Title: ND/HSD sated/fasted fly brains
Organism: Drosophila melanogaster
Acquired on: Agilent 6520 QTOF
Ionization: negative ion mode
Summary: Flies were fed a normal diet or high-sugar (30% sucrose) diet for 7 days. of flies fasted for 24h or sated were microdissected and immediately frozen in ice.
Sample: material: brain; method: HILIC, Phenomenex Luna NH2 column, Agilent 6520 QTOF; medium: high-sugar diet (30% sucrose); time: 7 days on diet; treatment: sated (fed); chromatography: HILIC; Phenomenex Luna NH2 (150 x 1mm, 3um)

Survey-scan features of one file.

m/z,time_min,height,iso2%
341.245,1.75,5.2e3,-
323.233,1.75,4.7e3,-
411.274,1.75,2.8e3,-
254.247,1.75,2.8e3,-
816.571,1.76,4.0e4,100
842.583,1.76,3.4e4,-
844.594,1.76,3.1e4,42
840.572,1.76,1.9e4,-
356.280,1.76,1.2e4,9
814.558,1.76,1.1e4,-
354.264,1.76,9.8e3,-
377.221,1.76,3.6e3,-
372.278,1.76,3.4e3,-
838.558,1.76,3.0e3,-
790.554,1.78,1.4e4,79
742.538,1.88,3.7e4,23
740.522,1.88,3.2e4,-
726.543,1.88,3.0e4,-
728.558,1.88,2.8e4,15
714.507,1.88,2.1e4,-
738.506,1.88,1.7e4,-
716.522,1.88,1.6e4,15
712.491,1.88,1.1e4,-
687.544,1.88,9.7e3,-
659.510,1.88,6.3e3,30
688.537,1.88,5.1e3,-
736.490,1.88,3.5e3,-
595.541,1.96,3.2e3,-
255.233,1.98,4.0e3,-
623.571,2.00,8.4e3,-
564.344,2.03,4.9e3,-
227.201,2.03,2.7e3,-
651.603,2.05,6.1e3,-
626.555,2.05,3.1e3,-
591.582,2.08,1.3e4,-
580.340,2.08,3.5e3,-
625.556,2.08,3.4e3,-
564.542,2.10,1.8e4,21
563.551,2.10,1.6e4,-
848.604,2.10,3.2e3,-
600.518,2.11,2.0e4,47
624.563,2.11,8.2e3,-
536.510,2.11,7.2e3,-
535.519,2.11,7.0e3,-
630.556,2.11,3.4e3,-
313.079,2.11,3.1e3,-
592.582,2.13,6.5e3,-
341.247,2.13,5.8e3,-
255.237,2.13,4.8e3,-
312.254,2.13,4.0e3,-
372.277,2.13,3.2e3,-
253.092,2.13,3.1e3,-
366.337,2.13,2.9e3,-
296.259,2.15,1.8e4,-
239.059,2.15,4.0e3,-
699.493,2.15,2.8e3,-
336.327,2.16,1.9e4,-
572.486,2.16,8.4e3,59
253.217,2.16,6.0e3,-
276.233,2.16,4.9e3,-
788.543,2.16,3.9e3,-
223.028,2.16,3.8e3,-
377.220,2.16,3.7e3,-
165.040,2.16,2.7e3,-
571.495,2.18,7.2e3,-
599.527,2.20,1.8e4,-
627.558,2.20,1.5e4,39
294.243,2.20,1.2e4,-
255.239,2.21,4.6e3,-
314.269,2.21,3.5e3,-
332.233,2.21,3.0e3,-
278.249,2.23,8.3e4,-
282.277,2.23,3.6e4,-
205.159,2.23,1.3e4,-
292.228,2.23,1.1e4,-
308.295,2.23,3.8e3,-
310.239,2.23,3.7e3,-
487.306,2.23,2.9e3,-
280.265,2.25,6.2e5,-
300.270,2.25,1.7e4,-
150.933,2.25,6.8e3,-
152.930,2.25,4.4e3,-
298.260,2.25,3.7e3,-
423.326,2.26,6.6e3,-
297.262,2.26,3.8e3,-
254.248,2.28,1.0e4,-
340.237,2.31,1.4e4,-
163.112,2.33,2.8e3,-
339.232,2.38,5.2e4,-
261.066,2.40,4.3e3,-
119.036,2.43,1.3e4,-
348.230,2.43,3.1e3,-
154.946,2.45,1.2e4,-
136.936,2.45,3.1e3,-
997.014,2.48,3.1e3,-
157.123,2.51,4.6e3,-
311.203,2.53,5.0e3,-
966.997,2.55,3.6e4,5
966.000,2.55,2.8e4,-
955.972,2.55,2.5e4,35
